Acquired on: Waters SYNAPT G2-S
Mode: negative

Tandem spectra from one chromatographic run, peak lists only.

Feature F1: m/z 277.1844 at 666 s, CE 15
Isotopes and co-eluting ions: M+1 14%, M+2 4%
<peaks>
277.184|1.00
233.193|0.01
212.013|0.01
79.957|0.05
</peaks>

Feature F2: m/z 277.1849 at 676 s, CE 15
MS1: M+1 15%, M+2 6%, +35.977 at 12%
<peaks>
277.183|1.00
266.854|0.02
260.847|0.03
238.019|0.02
208.071|0.02
183.064|0.02
177.156|0.02
149.100|0.06
81.959|0.02
</peaks>

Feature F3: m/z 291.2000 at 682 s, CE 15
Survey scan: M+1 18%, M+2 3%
<peaks>
291.199|1.00
285.781|0.01
273.292|0.01
225.053|0.01
219.754|0.02
98.954|0.02
81.953|0.02
79.956|0.01
</peaks>

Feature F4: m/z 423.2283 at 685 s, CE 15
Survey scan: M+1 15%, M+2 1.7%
<peaks>
423.228|1.00
404.916|0.01
385.460|0.01
365.351|0.01
361.134|0.01
360.669|0.01
302.325|0.01
293.099|0.01
242.247|0.02
227.128|0.02
210.142|0.01
197.114|0.01
183.175|0.01
133.966|0.01
132.958|0.01
82.967|0.01
82.960|0.06
80.965|0.18
</peaks>

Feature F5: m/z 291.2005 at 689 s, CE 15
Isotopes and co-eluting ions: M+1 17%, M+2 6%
<peaks>
291.200|1.00
216.910|0.01
190.892|0.01
96.962|0.01
80.956|0.01
79.957|0.04
71.901|0.01
</peaks>

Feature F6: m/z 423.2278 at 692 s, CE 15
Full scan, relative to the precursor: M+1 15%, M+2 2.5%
<peaks>
423.228|1.00
369.250|0.01
338.217|0.01
312.997|0.01
292.090|0.01
291.094|0.01
287.810|0.01
258.161|0.01
229.134|0.01
228.131|0.02
227.132|0.01
215.944|0.01
183.139|0.01
127.113|0.01
83.101|0.01
82.960|0.13
80.965|0.13
79.957|0.01
</peaks>

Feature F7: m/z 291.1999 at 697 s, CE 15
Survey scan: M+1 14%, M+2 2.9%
<peaks>
291.200|1.00
249.091|0.01
234.286|0.01
184.985|0.01
178.797|0.01
160.155|0.01
106.981|0.01
97.113|0.01
96.960|0.07
81.953|0.01
79.957|0.07
</peaks>

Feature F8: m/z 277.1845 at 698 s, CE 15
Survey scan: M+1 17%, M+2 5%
<peaks>
277.187|1.00
140.027|0.24
93.861|0.15
</peaks>

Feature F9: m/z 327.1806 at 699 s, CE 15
<peaks>
327.180|0.79
297.754|0.14
262.230|0.15
233.152|0.09
227.054|0.09
208.968|0.09
199.023|0.17
198.030|0.20
198.016|0.12
186.032|0.11
185.059|0.11
185.018|0.14
185.008|0.89
184.015|0.71
183.012|1.00
171.008|0.13
157.991|0.13
119.050|0.09
</peaks>

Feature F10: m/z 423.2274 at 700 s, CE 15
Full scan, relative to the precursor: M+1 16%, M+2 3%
<peaks>
423.228|1.00
421.229|0.01
421.222|0.01
387.678|0.01
337.753|0.01
323.987|0.01
293.092|0.03
285.358|0.01
236.911|0.01
236.135|0.01
227.131|0.04
183.138|0.01
150.147|0.01
147.958|0.01
129.129|0.02
90.966|0.01
82.960|0.11
80.965|0.14
</peaks>

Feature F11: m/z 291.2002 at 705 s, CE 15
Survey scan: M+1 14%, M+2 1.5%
<peaks>
291.200|1.00
96.960|0.24
81.953|0.01
79.957|0.07
</peaks>

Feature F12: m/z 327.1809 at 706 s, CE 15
<peaks>
327.182|1.00
254.093|0.02
225.060|0.04
198.026|0.04
197.031|0.04
186.013|0.10
185.008|0.57
184.015|0.59
183.012|0.55
171.999|0.04
171.008|0.02
121.056|0.02
120.054|0.05
119.049|0.17
</peaks>

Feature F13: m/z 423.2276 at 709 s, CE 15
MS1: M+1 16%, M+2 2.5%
<peaks>
423.224|1.00
385.774|0.02
370.402|0.04
361.232|0.03
293.090|0.02
292.101|0.02
287.179|0.02
263.821|0.02
252.743|0.02
240.125|0.02
227.131|0.06
201.834|0.02
183.105|0.02
96.994|0.02
82.962|0.02
81.966|0.03
80.965|0.20
75.104|0.02
</peaks>

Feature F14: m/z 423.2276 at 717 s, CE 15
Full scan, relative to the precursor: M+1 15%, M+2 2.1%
<peaks>
423.226|1.00
421.406|0.05
410.157|0.03
314.819|0.02
310.110|0.04
291.089|0.03
228.135|0.03
197.119|0.03
134.957|0.02
132.959|0.06
82.961|0.03
82.958|0.02
81.967|0.04
81.963|0.02
80.964|0.16
61.048|0.02
</peaks>

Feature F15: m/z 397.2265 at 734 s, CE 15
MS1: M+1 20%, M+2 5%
<peaks>
397.227|1.00
394.969|0.01
388.384|0.01
373.143|0.01
349.940|0.01
183.175|0.01
122.975|0.02
98.955|0.02
96.960|0.12
79.957|0.01
</peaks>

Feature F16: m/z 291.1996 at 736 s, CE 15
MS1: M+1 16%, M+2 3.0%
<peaks>
291.200|1.00
228.799|0.01
179.036|0.01
96.959|0.19
81.951|0.01
80.964|0.01
79.957|0.06
</peaks>

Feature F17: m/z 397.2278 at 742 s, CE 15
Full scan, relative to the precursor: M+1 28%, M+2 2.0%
<peaks>
397.226|1.00
382.130|0.03
353.220|0.04
342.179|0.04
257.018|0.02
211.026|0.03
181.161|0.03
96.959|0.02
95.956|0.02
</peaks>

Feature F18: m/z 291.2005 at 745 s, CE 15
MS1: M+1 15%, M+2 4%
<peaks>
291.201|1.00
250.112|0.01
235.176|0.01
224.973|0.01
208.841|0.01
197.774|0.01
196.019|0.01
106.981|0.01
98.004|0.01
96.960|0.13
79.957|0.08
</peaks>

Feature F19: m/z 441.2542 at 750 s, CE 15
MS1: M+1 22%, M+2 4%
<peaks>
441.254|1.00
431.922|0.01
368.830|0.01
360.688|0.01
341.129|0.01
328.136|0.01
241.987|0.01
228.023|0.01
183.175|0.02
183.171|0.01
122.978|0.01
97.024|0.01
96.961|0.04
94.981|0.01
79.956|0.01
</peaks>

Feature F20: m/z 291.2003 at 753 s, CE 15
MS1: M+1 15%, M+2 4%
<peaks>
291.200|1.00
254.212|0.01
222.746|0.01
158.848|0.01
158.837|0.01
123.072|0.01
96.960|0.04
81.951|0.01
79.958|0.07
</peaks>

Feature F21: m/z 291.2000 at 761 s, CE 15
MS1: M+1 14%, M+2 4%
<peaks>
291.200|1.00
79.957|0.03
</peaks>

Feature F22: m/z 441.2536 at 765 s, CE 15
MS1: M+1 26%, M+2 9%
<peaks>
441.253|1.00
419.896|0.01
377.127|0.01
366.262|0.01
332.706|0.01
330.981|0.01
325.054|0.01
308.886|0.01
273.067|0.01
271.047|0.01
259.997|0.01
254.814|0.01
211.028|0.02
167.004|0.01
125.975|0.01
122.974|0.01
96.962|0.02
79.958|0.01
</peaks>

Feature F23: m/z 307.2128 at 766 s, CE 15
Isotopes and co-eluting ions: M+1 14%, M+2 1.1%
<peaks>
307.212|1.00
291.021|0.03
269.059|0.02
237.091|0.02
228.241|0.03
227.053|0.02
223.046|0.03
217.122|0.02
204.053|0.02
201.991|0.02
183.019|0.02
183.011|0.05
166.019|0.03
114.101|0.04
96.962|0.02
81.954|0.07
80.964|0.03
79.959|0.06
</peaks>

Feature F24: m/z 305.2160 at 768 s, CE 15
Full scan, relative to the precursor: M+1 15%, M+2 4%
<peaks>
305.216|1.00
79.957|0.04
</peaks>

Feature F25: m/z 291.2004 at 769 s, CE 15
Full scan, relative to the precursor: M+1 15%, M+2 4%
<peaks>
291.201|1.00
96.959|0.01
79.957|0.04
</peaks>

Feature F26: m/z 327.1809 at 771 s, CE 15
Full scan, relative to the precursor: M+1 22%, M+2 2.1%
<peaks>
327.185|1.00
290.837|0.02
285.052|0.03
262.229|0.02
254.094|0.02
240.079|0.03
199.034|0.04
199.023|0.02
187.015|0.03
186.016|0.08
186.010|0.05
185.023|0.20
185.008|0.54
184.015|0.51
183.012|0.58
119.051|0.18
</peaks>

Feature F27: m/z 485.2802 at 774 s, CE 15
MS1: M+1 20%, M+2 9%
<peaks>
485.280|1.00
469.070|0.01
431.755|0.01
429.966|0.01
419.123|0.01
380.796|0.01
368.784|0.01
356.199|0.01
243.007|0.01
219.858|0.01
167.003|0.01
166.998|0.01
122.975|0.01
97.959|0.01
96.963|0.01
96.960|0.03
</peaks>

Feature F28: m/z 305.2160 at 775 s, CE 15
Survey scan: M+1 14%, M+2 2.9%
<peaks>
305.216|1.00
79.957|0.04
</peaks>

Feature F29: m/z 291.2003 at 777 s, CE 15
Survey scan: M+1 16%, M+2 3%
<peaks>
291.201|1.00
128.967|0.01
124.906|0.01
79.957|0.05
</peaks>

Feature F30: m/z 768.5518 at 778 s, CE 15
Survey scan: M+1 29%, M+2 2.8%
<peaks>
768.555|0.97
766.543|0.05
582.679|0.05
482.318|0.05
481.316|0.15
480.309|0.11
328.736|0.06
305.249|0.67
304.236|0.91
303.233|0.72
284.267|0.61
283.264|1.00
279.233|0.14
260.244|0.06
259.246|0.08
205.198|0.11
196.038|0.06
140.012|0.07
</peaks>

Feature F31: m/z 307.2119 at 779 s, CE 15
<peaks>
307.213|1.00
305.233|0.03
299.015|0.05
276.900|0.04
232.159|0.02
228.173|0.02
183.019|0.02
183.012|0.13
119.051|0.03
119.046|0.03
108.977|0.04
96.962|0.05
81.962|0.02
81.953|0.02
79.957|0.18
</peaks>

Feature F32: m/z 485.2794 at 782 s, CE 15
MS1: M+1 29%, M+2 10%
<peaks>
485.281|1.00
447.689|0.01
421.024|0.01
385.890|0.01
384.268|0.01
314.373|0.01
305.107|0.01
299.317|0.01
273.838|0.02
254.173|0.01
211.032|0.01
96.960|0.02
</peaks>

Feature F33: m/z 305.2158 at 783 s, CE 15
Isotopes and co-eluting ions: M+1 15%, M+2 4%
<peaks>
305.216|1.00
79.957|0.04
</peaks>

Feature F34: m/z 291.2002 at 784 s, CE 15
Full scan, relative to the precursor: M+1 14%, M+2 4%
<peaks>
291.201|1.00
236.975|0.01
150.035|0.01
96.959|0.01
79.957|0.02
</peaks>

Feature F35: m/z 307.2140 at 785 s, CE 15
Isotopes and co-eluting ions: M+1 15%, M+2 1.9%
<peaks>
307.211|1.00
298.853|0.20
282.034|0.04
237.805|0.04
210.260|0.05
193.055|0.03
191.930|0.04
183.016|0.06
183.011|0.22
146.950|0.05
123.004|0.04
96.959|0.15
84.106|0.08
83.985|0.05
81.953|0.25
80.955|0.07
80.017|0.04
79.956|0.04
</peaks>

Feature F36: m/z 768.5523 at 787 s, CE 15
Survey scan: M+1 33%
<peaks>
768.550|1.00
650.355|0.04
481.311|0.08
480.307|0.06
463.305|0.04
309.275|0.10
306.254|0.20
305.249|0.71
305.239|0.15
304.237|1.00
303.232|0.63
284.269|0.31
283.264|0.62
279.233|0.11
260.248|0.10
259.242|0.10
196.034|0.05
163.077|0.04
</peaks>

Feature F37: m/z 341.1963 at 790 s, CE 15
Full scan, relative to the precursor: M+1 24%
<peaks>
341.196|1.00
263.061|0.05
241.071|0.03
226.063|0.04
216.991|0.05
199.025|0.06
198.030|0.10
186.012|0.09
185.016|0.13
185.008|0.47
184.015|0.67
183.012|0.76
171.999|0.04
171.008|0.05
170.006|0.06
120.052|0.04
119.050|0.19
79.957|0.03
</peaks>

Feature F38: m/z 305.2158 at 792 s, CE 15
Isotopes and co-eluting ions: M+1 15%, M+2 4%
<peaks>
305.216|1.00
79.957|0.04
</peaks>

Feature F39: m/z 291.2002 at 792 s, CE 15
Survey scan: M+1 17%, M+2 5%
<peaks>
291.200|1.00
227.736|0.01
96.961|0.01
79.957|0.04
</peaks>

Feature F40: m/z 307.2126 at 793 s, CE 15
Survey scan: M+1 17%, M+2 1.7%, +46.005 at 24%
<peaks>
307.213|1.00
303.277|0.01
295.894|0.01
293.219|0.01
280.772|0.04
279.901|0.02
274.836|0.01
271.030|0.02
262.016|0.01
256.096|0.01
238.850|0.01
226.986|0.01
187.955|0.02
183.014|0.11
165.977|0.01
96.960|0.01
81.953|0.01
79.957|0.10
</peaks>

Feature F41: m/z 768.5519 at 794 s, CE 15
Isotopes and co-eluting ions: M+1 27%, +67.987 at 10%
<peaks>
768.552|1.00
766.539|0.03
480.315|0.06
322.238|0.03
309.278|0.07
306.261|0.03
306.253|0.14
305.248|0.49
304.237|0.63
303.233|0.74
285.273|0.03
284.269|0.49
283.265|0.57
279.233|0.09
260.245|0.04
259.242|0.12
205.195|0.03
168.045|0.03
</peaks>

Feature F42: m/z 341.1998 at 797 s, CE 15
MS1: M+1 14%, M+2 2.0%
<peaks>
341.200|1.00
240.079|0.04
226.063|0.04
199.024|0.02
198.032|0.04
197.028|0.02
186.014|0.05
185.017|0.13
185.008|0.42
184.015|0.52
183.012|0.61
172.001|0.02
171.007|0.03
170.005|0.05
120.053|0.06
119.050|0.12
</peaks>

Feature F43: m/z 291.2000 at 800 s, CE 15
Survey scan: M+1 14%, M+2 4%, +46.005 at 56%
<peaks>
291.200|1.00
262.300|0.01
239.067|0.01
204.883|0.01
204.830|0.02
142.015|0.01
96.959|0.02
79.958|0.03
</peaks>

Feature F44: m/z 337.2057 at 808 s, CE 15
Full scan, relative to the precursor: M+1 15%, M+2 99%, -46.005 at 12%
<peaks>
337.206|1.00
184.016|0.06
183.012|0.80
119.049|0.06
96.960|0.10
</peaks>

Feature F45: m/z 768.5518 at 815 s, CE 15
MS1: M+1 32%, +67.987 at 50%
<peaks>
768.553|0.94
481.314|0.10
480.309|0.05
306.252|0.15
305.249|0.68
305.239|0.15
304.237|0.92
303.234|1.00
285.266|0.05
284.268|0.58
283.265|0.97
281.248|0.06
280.238|0.05
279.233|0.36
260.247|0.08
259.245|0.09
196.039|0.11
140.013|0.05
</peaks>

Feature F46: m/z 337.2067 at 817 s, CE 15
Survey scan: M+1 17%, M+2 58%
<peaks>
337.206|1.00
329.391|0.03
310.866|0.02
197.027|0.02
184.015|0.04
183.013|0.54
165.929|0.02
119.050|0.04
102.950|0.02
96.960|0.09
</peaks>

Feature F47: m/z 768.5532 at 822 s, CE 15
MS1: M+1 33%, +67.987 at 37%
<peaks>
768.558|0.42
768.544|0.32
559.397|0.09
306.254|0.18
305.247|0.41
304.236|0.82
303.232|1.00
285.279|0.10
284.276|0.12
284.267|0.36
283.265|0.87
279.235|0.60
260.247|0.17
259.246|0.26
196.040|0.12
168.045|0.08
143.074|0.10
84.021|0.17
</peaks>

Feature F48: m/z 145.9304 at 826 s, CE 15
<peaks>
109.040|1.00
89.035|0.89
</peaks>

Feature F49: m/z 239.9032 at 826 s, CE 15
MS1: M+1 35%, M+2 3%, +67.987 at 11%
<peaks>
222.855|0.22
221.858|0.09
221.838|0.14
206.875|0.11
204.834|0.10
162.891|0.10
152.906|0.13
150.916|1.00
149.910|0.15
148.900|0.81
146.963|0.16
133.905|0.16
132.904|0.59
131.897|0.18
119.122|0.12
86.977|0.22
84.962|0.10
76.968|0.24
</peaks>

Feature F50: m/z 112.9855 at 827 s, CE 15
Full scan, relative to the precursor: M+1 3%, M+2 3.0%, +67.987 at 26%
<peaks>
99.925|1.00
</peaks>

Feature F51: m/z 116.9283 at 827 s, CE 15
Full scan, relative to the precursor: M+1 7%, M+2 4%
<peaks>
99.924|0.91
55.109|1.00
</peaks>

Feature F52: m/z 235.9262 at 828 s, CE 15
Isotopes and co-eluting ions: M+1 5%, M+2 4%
<peaks>
221.204|0.24
220.862|0.59
219.860|0.50
203.828|0.24
168.839|0.29
164.936|0.37
161.907|0.24
158.889|0.37
149.909|0.24
148.105|0.38
130.901|0.31
125.985|0.36
103.143|0.44
102.074|0.55
101.940|1.00
95.084|0.53
92.947|0.24
78.960|0.35
</peaks>

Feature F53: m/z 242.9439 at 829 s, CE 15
<peaks>
226.836|0.57
225.868|0.35
224.861|0.43
208.230|0.33
207.860|0.92
207.854|0.45
207.825|0.48
198.956|0.39
178.053|0.35
174.953|1.00
153.872|0.33
146.963|0.56
145.892|0.35
133.167|0.85
130.963|0.52
118.965|0.41
116.928|0.48
107.051|0.74
</peaks>

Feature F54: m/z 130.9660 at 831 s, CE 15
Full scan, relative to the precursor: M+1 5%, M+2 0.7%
<peaks>
125.568|0.84
107.035|1.00
</peaks>

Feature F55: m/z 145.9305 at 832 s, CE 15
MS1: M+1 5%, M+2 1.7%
<peaks>
139.680|1.00
124.524|0.81
124.363|0.76
111.435|0.45
102.453|0.45
99.626|0.52
96.624|0.45
90.118|0.47
88.395|0.33
86.375|0.79
85.682|0.57
85.360|0.36
84.032|0.93
79.552|0.59
73.691|0.55
</peaks>

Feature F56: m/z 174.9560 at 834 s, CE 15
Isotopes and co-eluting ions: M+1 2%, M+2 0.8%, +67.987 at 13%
<peaks>
170.105|0.36
130.968|1.00
118.965|0.28
102.970|0.60
</peaks>

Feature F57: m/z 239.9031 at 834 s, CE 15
<peaks>
225.870|0.11
221.859|0.08
207.864|0.10
207.857|0.14
203.829|0.19
194.905|0.19
161.895|0.13
151.895|0.20
150.916|1.00
149.907|0.30
148.900|0.61
133.904|0.07
132.904|0.17
131.901|0.07
130.966|0.12
94.982|0.08
86.978|0.34
76.970|0.12
</peaks>

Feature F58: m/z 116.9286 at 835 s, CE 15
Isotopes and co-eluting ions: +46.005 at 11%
<peaks>
116.925|0.37
101.921|0.57
99.925|1.00
</peaks>

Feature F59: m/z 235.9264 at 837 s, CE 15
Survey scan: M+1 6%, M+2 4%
<peaks>
229.011|0.32
220.857|0.18
190.907|0.21
179.887|0.52
173.893|0.13
162.935|0.15
159.891|0.13
158.895|0.16
149.908|0.27
149.905|0.16
146.938|0.57
145.933|0.13
131.896|0.22
131.044|0.24
102.948|0.72
101.941|1.00
95.856|0.18
88.884|0.19
</peaks>

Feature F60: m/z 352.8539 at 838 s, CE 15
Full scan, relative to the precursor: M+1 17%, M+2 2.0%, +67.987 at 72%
<peaks>
336.834|0.26
294.827|0.19
233.155|0.27
222.843|0.33
222.832|0.20
220.878|0.20
218.868|0.15
206.851|1.00
204.834|0.29
202.840|0.15
174.878|0.20
149.908|0.56
132.904|0.24
131.898|0.15
130.888|0.26
129.127|0.14
128.872|0.18
102.949|0.21
</peaks>

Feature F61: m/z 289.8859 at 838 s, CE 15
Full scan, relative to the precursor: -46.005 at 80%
<peaks>
252.866|0.52
243.885|0.33
243.877|0.46
228.884|0.81
228.876|0.56
227.884|0.50
227.857|1.00
226.879|0.69
220.868|0.40
210.877|0.42
209.876|0.31
208.870|0.78
208.864|0.73
202.888|0.63
201.887|0.54
170.002|0.58
157.867|0.35
130.967|0.37
</peaks>

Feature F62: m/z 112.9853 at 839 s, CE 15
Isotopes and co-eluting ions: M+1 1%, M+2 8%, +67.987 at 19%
<peaks>
99.927|1.00
</peaks>

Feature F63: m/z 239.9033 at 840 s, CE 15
<peaks>
226.984|0.12
224.862|0.32
205.860|0.16
194.107|0.17
166.913|0.15
164.892|0.23
162.891|0.23
150.914|0.51
149.907|0.33
148.898|0.85
147.033|0.19
136.934|0.23
132.905|1.00
130.906|0.19
107.930|0.13
102.971|0.22
83.920|0.18
79.959|0.20
</peaks>

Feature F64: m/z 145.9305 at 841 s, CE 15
<peaks>
141.877|1.00
</peaks>

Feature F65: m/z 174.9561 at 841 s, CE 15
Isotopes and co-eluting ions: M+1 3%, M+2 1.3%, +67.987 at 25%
<peaks>
159.909|0.77
146.962|0.77
130.966|1.00
</peaks>

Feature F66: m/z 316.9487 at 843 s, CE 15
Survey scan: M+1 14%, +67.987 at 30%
<peaks>
301.896|0.34
280.797|0.22
232.852|0.22
228.890|0.29
227.885|0.55
227.857|0.23
226.896|0.33
226.875|1.00
210.883|0.21
209.876|0.76
209.867|0.45
208.867|0.75
207.859|0.28
186.055|0.24
180.925|0.54
174.958|0.27
165.904|0.45
113.002|0.40
</peaks>

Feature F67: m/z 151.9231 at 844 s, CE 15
<peaks>
148.900|1.00
135.915|0.84
131.895|0.79
</peaks>

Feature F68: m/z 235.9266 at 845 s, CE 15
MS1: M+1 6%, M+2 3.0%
<peaks>
224.995|0.29
220.858|0.35
218.860|0.60
216.821|0.30
203.831|0.26
187.184|0.27
186.180|0.32
159.897|0.22
155.883|0.20
150.912|0.18
148.902|0.30
147.936|0.35
146.939|0.19
102.949|1.00
101.942|0.16
100.930|0.38
99.922|0.16
57.949|0.15
</peaks>

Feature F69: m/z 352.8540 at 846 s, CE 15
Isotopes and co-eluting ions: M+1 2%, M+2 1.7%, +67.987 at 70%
<peaks>
239.902|0.39
222.842|0.47
207.177|0.27
206.855|0.26
206.851|0.83
204.852|0.44
204.836|0.46
195.916|0.25
174.888|0.29
166.910|0.65
151.923|0.32
150.913|0.46
149.912|0.30
149.907|1.00
144.869|0.29
130.889|0.69
102.950|0.31
102.921|0.26
</peaks>

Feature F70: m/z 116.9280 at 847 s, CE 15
<peaks>
116.931|0.92
99.929|1.00
</peaks>

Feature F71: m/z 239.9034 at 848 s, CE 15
<peaks>
235.287|0.32
225.869|0.64
207.859|0.71
205.864|0.26
197.892|0.26
181.178|0.52
162.893|0.60
151.899|0.30
150.916|1.00
149.909|0.51
148.903|0.25
148.899|0.71
147.891|0.39
132.144|0.53
131.896|0.49
130.964|0.55
95.119|0.33
86.978|0.31
</peaks>

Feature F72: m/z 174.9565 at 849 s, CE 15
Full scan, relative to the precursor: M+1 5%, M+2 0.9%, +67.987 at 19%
<peaks>
159.894|1.00
118.967|0.63
102.973|0.44
86.976|0.37
</peaks>

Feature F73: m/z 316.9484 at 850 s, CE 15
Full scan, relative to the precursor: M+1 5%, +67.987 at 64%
<peaks>
298.808|0.52
286.845|0.39
284.812|0.63
283.832|0.47
280.797|0.32
271.882|0.40
250.063|0.34
234.005|0.40
228.902|0.56
228.894|0.53
226.873|0.53
210.863|0.73
208.867|0.36
208.861|0.56
186.882|0.77
183.913|0.58
154.912|0.34
112.986|1.00
</peaks>

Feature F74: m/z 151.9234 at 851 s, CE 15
<peaks>
133.905|1.00
</peaks>
